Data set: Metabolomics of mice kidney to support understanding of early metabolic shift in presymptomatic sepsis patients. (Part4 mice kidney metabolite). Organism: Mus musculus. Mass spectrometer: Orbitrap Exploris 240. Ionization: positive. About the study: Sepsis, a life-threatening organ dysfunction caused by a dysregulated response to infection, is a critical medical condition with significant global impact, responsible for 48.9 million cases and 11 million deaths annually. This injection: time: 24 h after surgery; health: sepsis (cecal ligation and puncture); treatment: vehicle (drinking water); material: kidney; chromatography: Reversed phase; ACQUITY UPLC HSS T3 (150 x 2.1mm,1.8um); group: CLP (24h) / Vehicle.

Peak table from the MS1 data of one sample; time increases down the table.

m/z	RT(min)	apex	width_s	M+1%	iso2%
773.405	6.88	1.2e6	2	130	-
738.383	6.88	1.1e6	3	97	-
807.179	6.88	1.0e6	3	-	-
806.928	6.88	9.9e5	3	58	-
873.975	6.88	9.2e5	3	158	-
892.718	6.88	9.1e5	3	78	-
838.212	6.88	8.7e5	3	65	-
720.883	6.88	8.4e5	3	111	-
960.843	6.88	8.3e5	3	-	-
413.276	6.88	7.2e5	6	-	-
961.177	6.88	7.0e5	2	-	-
670.772	6.88	6.8e5	3	-	-
226.141	6.88	6.8e5	5	-	-
652.413	6.88	6.7e5	3	-	-
645.744	6.88	6.7e5	3	-	-
700.183	6.88	5.3e5	3	-	-
645.944	6.88	5.0e5	5	-	-
751.068	6.88	4.6e5	3	-	-
766.096	6.88	3.6e5	3	-	-
641.356	6.88	3.2e5	3	-	-
705.884	6.89	1.4e6	3	77	-
571.319	6.89	1.3e6	3	-	-
521.288	6.89	1.3e6	3	-	-
571.068	6.89	1.1e6	3	81	-
761.089	6.89	1.0e6	3	158	-
373.245	6.89	9.2e5	5	-	-
359.229	6.89	8.8e5	4	-	-
838.465	6.89	8.0e5	3	-	-
670.972	6.89	6.8e5	3	-	-
720.634	6.89	6.5e5	3	-	-
821.464	6.89	5.7e5	3	-	-
671.173	6.89	5.4e5	3	-	-
678.358	6.89	5.0e5	5	-	-
837.960	6.89	4.8e5	3	-	-
625.371	6.89	4.2e5	3	-	-
582.993	6.89	3.7e5	3	-	-
381.211	6.89	3.6e5	3	-	-
216.123	6.90	2.7e6	3	-	-
411.201	6.90	2.3e6	3	-	-
267.132	6.90	1.4e6	3	-	-
200.128	6.90	1.2e6	3	-	-
631.003	6.90	1.0e6	3	-	-
708.715	6.90	8.7e5	3	-	-
596.797	6.90	8.4e5	3	-	-
618.815	6.90	8.2e5	3	-	-
709.385	6.90	7.1e5	3	-	-
733.189	6.90	6.9e5	3	-	-
847.944	6.90	5.6e5	5	-	-
238.105	6.90	5.5e5	3	-	-
679.182	6.90	5.3e5	3	-	-
847.694	6.90	3.8e5	3	-	-
795.108	6.90	3.5e5	3	-	-
472.256	6.90	3.4e5	4	-	-
716.987	6.90	3.3e5	3	-	-
395.226	6.90	3.3e5	8	-	-
678.557	6.90	3.3e5	3	-	-
95.085	6.90	3.3e5	6	-	-
581.325	6.92	1.8e6	5	65	-
472.788	6.92	1.3e6	3	-	-
456.282	6.92	1.0e6	3	-	-
558.289	6.92	9.9e5	3	-	-
756.397	6.92	9.8e5	3	91	-
331.163	6.92	9.4e5	3	-	-
332.218	6.92	5.1e5	5	-	-
878.984	6.92	4.0e5	5	-	-
644.370	6.92	3.9e5	3	-	-
185.165	6.92	3.8e5	8	-	-
564.282	6.92	3.7e5	3	-	-
652.828	6.93	2.1e6	3	72	-
614.330	6.93	2.0e6	3	-	-
784.753	6.93	1.9e6	3	133	-
530.355	6.93	1.5e6	3	-	-
511.347	6.93	8.7e5	3	-	-
72.081	6.93	8.6e5	3	-	-
841.952	6.93	7.6e5	3	-	-
842.704	6.93	6.1e5	3	136	-
283.142	6.93	5.7e5	3	-	-
696.436	6.93	5.4e5	3	-	-
234.134	6.93	3.4e5	3	-	-
619.327	6.94	2.7e6	3	86	-
842.630	6.94	1.9e6	3	-	-
825.432	6.94	1.6e6	3	118	-
650.349	6.94	1.6e6	3	-	-
628.367	6.94	1.5e6	5	-	-
764.398	6.94	1.3e6	3	56	-
856.838	6.94	1.2e6	3	-	-
572.330	6.94	1.2e6	3	-	-
731.724	6.94	1.1e6	2	88	-
857.037	6.94	1.0e6	3	-	-
825.223	6.94	8.6e5	3	-	-
340.163	6.94	8.4e5	3	-	-
714.199	6.94	7.5e5	3	-	-
717.400	6.94	7.0e5	3	-	-
407.229	6.94	6.3e5	5	-	-
717.150	6.94	5.7e5	3	-	-
857.240	6.94	5.7e5	3	-	-
656.353	6.94	5.4e5	3	46	-
901.462	6.94	5.0e5	5	-	-
685.139	6.94	4.8e5	3	-	-
578.377	6.94	4.8e5	4	-	-
896.479	6.94	4.5e5	3	-	-
714.534	6.94	4.3e5	5	-	-
583.323	6.94	4.2e5	6	-	-
784.463	6.94	3.6e5	3	-	-
431.250	6.94	3.3e5	6	-	-
639.363	6.95	1.8e6	3	118	-
877.980	6.95	1.6e6	3	-	-
537.292	6.95	1.5e6	3	-	-
702.389	6.95	1.5e6	3	-	-
343.165	6.95	1.5e6	4	-	-
702.586	6.95	1.3e6	3	-	-
842.831	6.95	1.2e6	3	-	-
276.181	6.95	1.1e6	2	-	-
702.188	6.95	1.1e6	3	67	-
225.110	6.95	9.5e5	3	-	-
702.786	6.95	8.2e5	3	-	-
740.411	6.95	8.1e5	3	120	-
766.927	6.95	6.3e5	3	73	-
750.863	6.95	6.2e5	5	68	-
747.809	6.95	6.1e5	3	-	-
167.107	6.95	5.1e5	4	-	-
702.985	6.95	5.0e5	3	-	-
360.213	6.95	4.1e5	4	-	-
825.024	6.95	4.1e5	3	-	-
822.475	6.95	3.6e5	4	-	-
753.908	6.95	3.5e5	9	100	-
829.897	6.96	2.0e6	3	95	-
877.730	6.96	1.4e6	3	66	-
435.260	6.96	1.3e6	3	38	-
673.849	6.96	1.1e6	3	82	-
759.652	6.96	8.4e5	3	83	-
877.480	6.96	8.2e5	4	82	-
874.713	6.96	6.3e5	3	-	-
759.403	6.96	6.2e5	3	111	-
734.910	6.96	5.8e5	5	-	-
613.943	6.96	5.0e5	3	-	-
498.804	6.96	4.7e5	6	63	-
553.600	6.96	4.3e5	3	-	-
227.175	6.96	3.7e5	4	-	-
934.758	6.96	3.6e5	4	-	-
794.378	6.97	2.6e6	3	85	-
558.323	6.97	1.5e6	3	71	-
544.346	6.97	7.1e5	3	-	-
380.218	6.97	6.7e5	3	-	-
729.115	6.97	6.5e5	3	-	-
634.855	6.97	5.4e5	3	82	-
771.421	6.97	5.1e5	3	93	-
394.234	6.97	4.2e5	3	-	-
451.255	6.98	1.3e6	3	-	-
459.222	6.98	9.0e5	3	-	-
938.230	6.98	8.3e5	3	-	-
247.111	6.98	8.2e5	3	-	-
933.406	6.98	7.2e5	4	-	-
719.427	6.98	7.2e5	3	-	-
937.978	6.98	7.1e5	3	-	-
529.921	6.98	6.3e5	3	57	-
933.582	6.98	6.2e5	3	-	-
180.102	6.98	6.2e5	3	-	-
203.139	6.98	5.3e5	3	-	-
408.250	6.98	4.2e5	7	-	-
447.262	6.98	3.6e5	7	-	-
826.603	6.99	1.2e6	2	168	-
886.251	6.99	1.1e6	3	-	-
500.345	6.99	1.1e6	3	-	-
573.333	6.99	8.6e5	3	-	-
886.453	6.99	8.5e5	3	-	-
886.049	6.99	8.2e5	3	-	-
902.292	6.99	8.1e5	3	-	-
738.710	6.99	7.3e5	3	-	-
933.286	6.99	7.2e5	3	-	-
401.262	6.99	6.7e5	3	-	-
738.876	6.99	6.4e5	3	-	-
763.673	6.99	5.7e5	3	-	-
589.982	6.99	5.0e5	3	75	-
610.738	6.99	3.7e5	3	-	-
826.852	7.00	2.7e6	3	-	-
763.326	7.00	2.3e6	3	-	-
213.160	7.00	2.3e6	3	-	-
174.112	7.00	2.1e6	3	-	-
763.400	7.00	2.0e6	5	-	-
826.769	7.00	2.0e6	3	93	-
76.039	7.00	1.8e6	3	-	-
763.172	7.00	1.8e6	3	-	-
763.249	7.00	1.7e6	4	-	-
763.479	7.00	1.7e6	3	-	-
196.094	7.00	1.6e6	3	-	-
826.687	7.00	1.6e6	3	137	-
902.110	7.00	1.5e6	3	-	-
901.838	7.00	1.5e6	3	-	-
902.020	7.00	1.5e6	3	-	-
763.634	7.00	1.2e6	3	-	-
827.185	7.00	1.2e6	3	-	-
320.207	7.00	1.1e6	3	-	-
708.946	7.00	1.1e6	3	-	-
763.557	7.00	1.1e6	3	-	-
700.376	7.00	9.8e5	3	-	-
708.874	7.00	9.4e5	3	-	-
901.747	7.00	8.9e5	3	-	-
902.203	7.00	8.4e5	3	-	-
686.372	7.00	8.1e5	3	-	-
709.017	7.00	7.4e5	2	-	-
610.939	7.00	6.6e5	3	-	-
708.802	7.00	6.3e5	3	-	-
763.787	7.00	6.2e5	3	-	-
709.089	7.00	5.9e5	3	-	-
775.102	7.00	4.5e5	3	146	-
833.835	7.00	3.4e5	4	-	-
352.166	7.01	1.4e6	3	-	-
736.397	7.01	1.1e6	3	131	-
583.649	7.01	9.1e5	3	105	-
763.096	7.01	7.8e5	3	-	-
552.800	7.01	6.6e5	3	-	-
324.190	7.01	5.9e5	3	-	-
423.275	7.01	5.7e5	3	-	-
340.163	7.01	5.4e5	3	-	-
302.208	7.01	5.3e5	3	-	-
724.399	7.01	4.6e5	3	-	-
875.473	7.01	4.2e5	4	-	-
557.284	7.01	3.7e5	3	-	-
796.913	7.01	3.7e5	3	90	-
767.627	7.01	3.5e5	4	-	-
828.684	7.01	3.3e5	4	-	-
585.325	7.01	3.2e5	6	-	-
413.183	7.02	2.6e6	3	-	-
627.551	7.02	1.9e6	4	-	-
609.312	7.02	1.8e6	3	62	-
627.751	7.02	1.1e6	3	-	-
390.740	7.02	1.1e6	3	-	-
113.060	7.02	9.3e5	3	-	-
515.592	7.02	7.2e5	3	-	-
522.792	7.02	7.0e5	3	67	-
659.837	7.02	6.9e5	4	63	-
227.212	7.02	6.4e5	3	-	-
491.579	7.02	6.4e5	3	58	-
819.824	7.02	6.0e5	3	-	-
606.327	7.02	5.6e5	3	-	-
789.181	7.02	5.5e5	3	-	-
522.625	7.02	5.3e5	3	130	-
570.847	7.02	5.2e5	3	-	-
819.624	7.02	5.1e5	5	-	-
317.125	7.02	3.8e5	4	-	-
728.420	7.02	3.7e5	3	-	-
788.929	7.02	3.7e5	3	-	-
765.171	7.02	3.4e5	3	-	-
823.686	7.04	2.3e6	3	135	-
626.949	7.04	2.0e6	3	22	-
659.351	7.04	1.5e6	3	-	-
659.551	7.04	1.2e6	3	-	-
659.151	7.04	7.1e5	3	-	-
659.752	7.04	6.9e5	3	-	-
819.422	7.04	6.7e5	3	-	-
346.234	7.04	6.2e5	10	-	-
789.432	7.04	6.1e5	4	-	-
829.684	7.04	5.6e5	2	-	-
693.349	7.04	5.4e5	4	97	-
914.160	7.04	4.8e5	2	-	-
785.758	7.04	4.7e5	3	140	-
368.216	7.04	3.9e5	9	-	-
429.211	7.04	3.8e5	3	-	-
364.223	7.05	2.6e6	3	-	-
630.153	7.05	2.6e6	3	-	-
786.939	7.05	2.5e6	3	149	-
630.354	7.05	2.0e6	3	-	-
629.752	7.05	1.7e6	3	32	-
299.140	7.05	1.5e6	3	-	-
376.225	7.05	1.2e6	6	-	-
386.205	7.05	1.0e6	3	-	-
525.128	7.05	1.0e6	3	-	-
630.554	7.05	9.3e5	3	-	-
662.823	7.05	8.8e5	3	-	-
540.320	7.05	8.6e5	3	-	-
665.694	7.05	8.0e5	3	-	-
445.287	7.05	6.9e5	3	-	-
632.341	7.05	6.7e5	3	-	-
792.685	7.05	5.6e5	2	51	-
441.308	7.05	5.2e5	4	-	-
762.414	7.05	5.0e5	5	-	-
524.961	7.05	5.0e5	3	112	-
829.937	7.05	4.9e5	5	-	-
479.230	7.05	4.6e5	3	-	-
792.935	7.05	4.5e5	3	-	-
525.463	7.05	4.4e5	3	-	-
636.342	7.05	3.4e5	3	-	-
796.406	7.05	3.3e5	3	-	-
780.420	7.05	3.1e5	4	-	-
967.267	7.06	2.8e6	3	89	-
774.015	7.06	2.3e6	3	-	-
774.215	7.06	1.8e6	3	-	-
203.121	7.06	1.7e6	3	-	-
968.019	7.06	1.4e6	3	-	-
800.396	7.06	1.3e6	3	43	-
774.616	7.06	1.3e6	3	-	-
967.017	7.06	1.2e6	3	-	-
111.117	7.06	6.4e5	3	-	-
645.348	7.06	6.0e5	3	-	-
783.102	7.06	5.2e5	2	-	-
467.302	7.07	7.4e5	3	-	-
741.414	7.07	5.8e5	5	59	-
378.239	7.07	5.6e5	5	-	-
617.328	7.07	3.9e5	3	-	-
512.345	7.07	3.8e5	3	-	-
311.142	7.08	2.8e6	3	-	-
588.321	7.08	2.4e6	3	97	-
903.431	7.08	1.8e6	3	105	-
602.623	7.08	1.5e6	3	105	-
689.374	7.08	1.4e6	2	98	-
721.233	7.08	1.4e6	3	-	-
683.643	7.08	1.3e6	3	-	-
865.478	7.08	1.1e6	3	-	-
683.391	7.08	8.8e5	3	116	-
676.881	7.08	8.3e5	3	-	-
882.480	7.08	7.4e5	3	-	-
953.261	7.08	6.9e5	3	-	-
677.131	7.08	6.7e5	3	-	-
819.456	7.08	6.4e5	3	-	-
325.222	7.08	5.5e5	5	-	-
865.680	7.08	5.0e5	3	-	-
788.406	7.08	4.7e5	3	-	-
762.812	7.08	4.6e5	4	-	-
762.610	7.08	4.3e5	4	-	-
819.857	7.08	4.0e5	3	-	-
777.729	7.08	3.8e5	3	102	-
708.358	7.08	3.4e5	6	-	-
443.323	7.09	2.7e6	3	-	-
845.967	7.09	2.4e6	4	-	-
506.830	7.09	1.3e6	3	-	-
721.066	7.09	1.1e6	3	82	-
769.518	7.09	1.0e6	4	55	-
705.140	7.09	9.3e5	3	-	-
489.315	7.09	8.9e5	3	-	-
768.878	7.09	8.6e5	3	-	-
846.466	7.09	6.1e5	5	-	-
953.011	7.09	6.1e5	5	85	-
720.899	7.09	5.7e5	3	-	-
721.366	7.09	5.7e5	4	80	-
520.350	7.09	5.5e5	3	-	-
847.368	7.09	5.1e5	3	-	-
723.400	7.09	4.4e5	3	-	-
848.267	7.09	3.8e5	3	-	-
782.444	7.09	3.8e5	3	-	-
933.475	7.09	3.6e5	3	-	-
766.388	7.09	3.4e5	3	-	-
705.474	7.09	3.3e5	3	-	-
769.152	7.10	2.8e6	3	-	-
846.167	7.10	2.5e6	3	-	-
769.243	7.10	2.3e6	3	-	-
845.866	7.10	2.1e6	4	62	-
846.066	7.10	2.1e6	4	-	-
551.958	7.10	2.1e6	3	91	-
769.334	7.10	2.0e6	3	-	-
449.276	7.10	1.9e6	3	26	-
86.096	7.10	1.8e6	5	-	-
769.061	7.10	1.6e6	4	-	-
769.426	7.10	1.4e6	4	-	-
705.057	7.10	1.3e6	3	-	-
845.766	7.10	1.2e6	3	117	-
768.970	7.10	1.2e6	4	-	-
939.962	7.10	1.1e6	3	-	-
939.851	7.10	1.1e6	3	-	-
812.941	7.10	1.1e6	4	87	-
616.388	7.10	1.1e6	3	75	-
756.923	7.10	9.7e5	3	-	-
358.270	7.10	9.4e5	7	-	-
471.258	7.10	9.0e5	3	-	-
845.666	7.10	8.6e5	3	-	-
940.184	7.10	8.0e5	3	-	-
759.062	7.10	7.9e5	3	-	-
939.740	7.10	7.3e5	4	136	-
504.616	7.10	6.9e5	3	-	-
705.392	7.10	6.9e5	3	-	-
846.566	7.10	6.9e5	3	-	-
604.371	7.10	5.6e5	3	-	-
578.298	7.10	4.6e5	3	-	-
694.639	7.10	4.1e5	3	-	-
811.455	7.10	3.9e5	3	-	-
759.999	7.10	3.9e5	5	-	-
769.699	7.10	3.8e5	3	-	-
380.252	7.10	3.6e5	6	-	-
600.280	7.10	3.3e5	3	-	-
708.933	7.11	2.6e6	3	79	-
824.963	7.11	1.7e6	3	62	-
186.112	7.11	1.4e6	3	-	-
819.963	7.11	1.2e6	3	65	-
824.712	7.11	1.0e6	3	156	-
656.372	7.11	1.0e6	3	-	-
656.172	7.11	9.6e5	3	-	-
656.573	7.11	9.2e5	3	-	-
837.975	7.11	8.7e5	3	-	-
769.607	7.11	8.1e5	4	-	-
88.021	7.11	7.7e5	3	-	-
748.051	7.11	7.4e5	3	90	-
819.712	7.11	7.3e5	3	155	-
705.224	7.11	7.0e5	4	-	-
655.972	7.11	6.8e5	3	-	-
785.189	7.11	6.4e5	4	-	-
838.226	7.11	5.4e5	3	-	-
774.056	7.11	5.2e5	3	-	-
620.677	7.11	3.3e5	3	-	-
777.219	7.12	2.6e6	3	-	-
971.523	7.12	2.4e6	3	-	-
